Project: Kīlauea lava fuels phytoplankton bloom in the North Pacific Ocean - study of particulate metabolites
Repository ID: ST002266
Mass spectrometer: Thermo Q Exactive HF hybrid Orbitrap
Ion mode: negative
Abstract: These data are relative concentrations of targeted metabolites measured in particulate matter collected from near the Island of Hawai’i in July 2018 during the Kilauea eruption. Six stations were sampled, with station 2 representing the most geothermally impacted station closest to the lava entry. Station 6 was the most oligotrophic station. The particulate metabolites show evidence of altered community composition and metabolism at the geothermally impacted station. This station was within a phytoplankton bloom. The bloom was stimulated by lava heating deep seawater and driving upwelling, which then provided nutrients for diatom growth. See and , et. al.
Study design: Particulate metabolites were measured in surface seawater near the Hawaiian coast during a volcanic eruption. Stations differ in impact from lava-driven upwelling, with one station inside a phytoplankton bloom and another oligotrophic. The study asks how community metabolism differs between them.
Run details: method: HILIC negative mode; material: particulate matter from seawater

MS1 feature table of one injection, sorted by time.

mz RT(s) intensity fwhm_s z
100.039 5 3.3e5 8 -
96.008 5 2.4e5 11 -
198.023 5 2.3e5 4 -
100.003 5 2.2e5 7 -
122.035 5 1.9e5 7 -
114.019 5 1.8e5 11 -
129.055 5 1.7e5 4 -
99.008 5 1.6e5 8 -
122.024 5 1.3e5 5 -
96.911 5 1.2e5 6 -
94.913 5 1.1e5 6 -
141.055 5 7.7e4 4 -
74.024 7 9.9e4 7 -
196.885 8 2.0e5 7 -
138.019 8 1.8e5 10 -
88.003 8 1.6e5 7 -
115.003 9 1.9e5 8 -
165.019 9 1.6e5 27 -
89.023 9 1.6e5 16 -
112.985 9 1.4e5 6 -
101.035 9 6.5e4 6 -
328.017 10 2.3e5 6 -
394.757 10 2.2e5 3 -
256.847 10 1.5e5 5 -
143.071 10 7.2e4 6 -
92.049 10 2.8e5 27 -
117.018 10 2.3e5 14 -
61.017 10 2.1e5 13 -
172.007 10 7.1e4 6 -
196.903 12 1.9e5 19 -
61.027 12 1.9e5 15 -
60.947 12 1.7e5 11 -
61.036 12 1.6e5 12 -
60.967 12 1.3e5 13 -
224.038 12 9.7e4 20 -
473.284 12 7.9e4 23 -
167.836 13 1.7e5 34 -
227.808 13 1.1e5 13 -
95.979 13 2.9e5 8 -
61.003 13 1.5e5 9 -
211.282 13 9.4e4 22 -
192.911 14 2.3e5 28 -
143.915 14 8.2e4 8 -
244.020 15 1.2e5 10 -
176.895 15 1.1e5 12 -
158.008 16 3.3e5 43 -
132.867 16 1.9e5 31 -
227.802 17 1.4e5 17 -
250.145 17 1.2e5 66 -
212.873 17 1.0e5 25 -
239.871 17 8.1e4 16 -
107.035 18 3.0e5 9 -
169.833 18 2.3e5 19 -
60.957 18 1.9e5 17 -
134.864 18 1.5e5 17 -
132.056 18 1.4e5 12 -
88.003 18 6.5e4 15 -
234.872 19 1.5e5 79 -
171.831 19 1.3e5 25 -
100.039 20 7.7e4 5 -
172.007 20 7.6e4 9 -
112.985 20 7.5e4 12 -
99.019 22 9.7e4 10 -
235.954 22 8.8e4 23 -
61.003 23 2.0e5 22 -
268.072 23 1.2e5 31 -
238.109 23 7.7e4 11 -
96.008 23 6.7e4 7 -
249.970 24 2.6e5 97 -
102.055 24 1.1e5 24 -
222.970 24 7.2e4 9 -
148.112 25 1.1e5 25 -
246.058 25 8.6e4 7 -
123.055 25 7.6e4 12 -
60.869 26 3.3e5 11 -
256.086 26 9.6e4 18 -
101.023 26 7.2e4 9 -
61.036 27 1.3e5 13 -
227.795 27 1.2e5 11 -
60.967 28 1.2e5 18 -
61.005 29 1.3e5 12 -
281.249 29 8.7e4 8 -
210.932 29 7.3e4 13 -
61.027 30 1.6e5 25 -
273.884 30 1.1e5 43 -
100.039 30 5.8e4 7 -
162.893 32 6.1e4 13 -
60.947 33 1.4e5 19 -
242.873 33 7.5e4 26 -
141.000 35 2.2e5 11 -
159.893 35 5.6e4 11 -
227.790 36 1.2e5 9 -
60.974 36 9.0e4 10 -
237.871 37 1.5e5 40 -
222.970 38 7.8e4 6 -
165.019 38 6.7e4 9 -
112.985 38 5.9e4 8 -
233.154 39 8.2e4 35 -
366.036 40 6.3e4 14 -
117.091 41 1.1e5 61 -
281.249 41 9.7e4 11 -
171.831 41 8.5e4 6 -
226.109 41 7.7e4 9 -
61.027 42 1.9e5 27 -
61.010 42 1.3e5 19 -
60.974 44 1.2e5 41 -
325.185 44 6.7e4 7 -
240.871 45 1.9e5 59 -
134.960 45 8.2e4 20 -
206.163 45 7.3e4 7 -
60.869 46 3.1e5 17 -
211.282 46 7.7e4 14 -
60.967 47 1.4e5 18 -
129.091 48 9.6e4 36 -
61.017 49 2.2e5 30 -
100.039 49 6.0e4 8 -
206.046 50 1.1e5 37 -
79.956 50 9.7e4 10 -
246.058 51 1.0e5 47 -
111.019 52 1.6e5 53 -
235.121 52 1.2e5 70 -
256.086 52 1.0e5 16 -
96.969 52 9.1e4 19 -
171.831 53 9.3e4 8 -
60.947 54 2.0e5 16 -
61.036 54 1.6e5 12 -
61.004 54 1.2e5 20 -
61.005 54 1.2e5 9 -
60.975 54 9.0e4 8 -
212.872 54 6.7e4 8 -
140.965 54 5.6e4 12 -
325.185 54 4.7e4 7 -
238.870 54 1.2e5 53 -
236.871 54 8.6e4 12 -
238.109 54 7.7e4 13 -
311.169 55 1.1e5 32 -
164.035 55 9.7e4 45 -
89.023 55 9.6e4 34 -
211.282 55 6.4e4 9 -
292.892 56 7.1e4 8 -
120.056 58 2.5e5 6 -
109.040 58 1.6e5 13 -
91.029 58 1.5e5 8 -
156.943 58 7.6e4 6 -
61.115 59 3.0e5 9 -
60.869 59 3.0e5 12 -
377.143 59 1.4e5 86 -
61.027 60 1.8e5 13 -
227.781 60 1.3e5 19 -
174.954 61 9.4e4 15 -
325.185 62 6.8e4 7 -
268.072 63 1.0e5 18 -
148.112 63 1.0e5 26 -
281.249 63 7.1e4 19 -
366.036 64 9.5e4 29 -
233.154 64 7.1e4 13 -
87.008 65 9.0e4 37 -
313.932 65 6.3e4 6 -
72.992 67 1.1e5 38 -
238.109 68 8.0e4 6 -
146.024 68 5.2e4 9 -
141.000 69 2.1e5 17 -
173.957 69 1.7e5 23 -
227.775 69 1.3e5 32 -
227.057 69 6.0e4 6 -
473.283 70 1.0e5 60 -
156.943 70 9.5e4 11 -
137.027 70 7.3e4 21 -
222.970 70 7.2e4 12 -
61.003 71 1.3e5 9 -
60.869 72 2.9e5 6 -
212.873 72 8.1e4 26 -
256.086 73 1.0e5 154 -
212.132 74 8.8e4 14 -
232.925 75 1.8e5 51 -
174.954 75 9.2e4 31 -
88.003 75 8.2e4 8 -
107.035 76 2.3e5 5 -
208.934 76 2.0e5 79 -
155.946 76 1.2e5 24 -
60.967 76 1.1e5 18 -
233.155 76 9.5e4 6 -
96.976 78 3.1e5 74 -
109.040 78 1.2e5 20 -
238.109 78 7.4e4 13 -
79.956 79 9.3e4 29 -
562.874 79 9.2e4 39 -
146.024 79 5.8e4 5 -
60.957 81 2.0e5 49 -
280.265 81 1.2e5 89 -
134.960 81 1.2e5 61 -
348.870 81 7.6e4 17 -
211.282 82 9.2e4 25 -
124.990 82 5.5e4 13 -
292.892 83 8.5e4 25 -
129.055 83 5.4e4 9 -
325.185 84 1.0e5 23 -
273.883 84 8.9e4 8 -
60.973 85 7.4e4 7 -
268.072 86 1.1e5 31 -
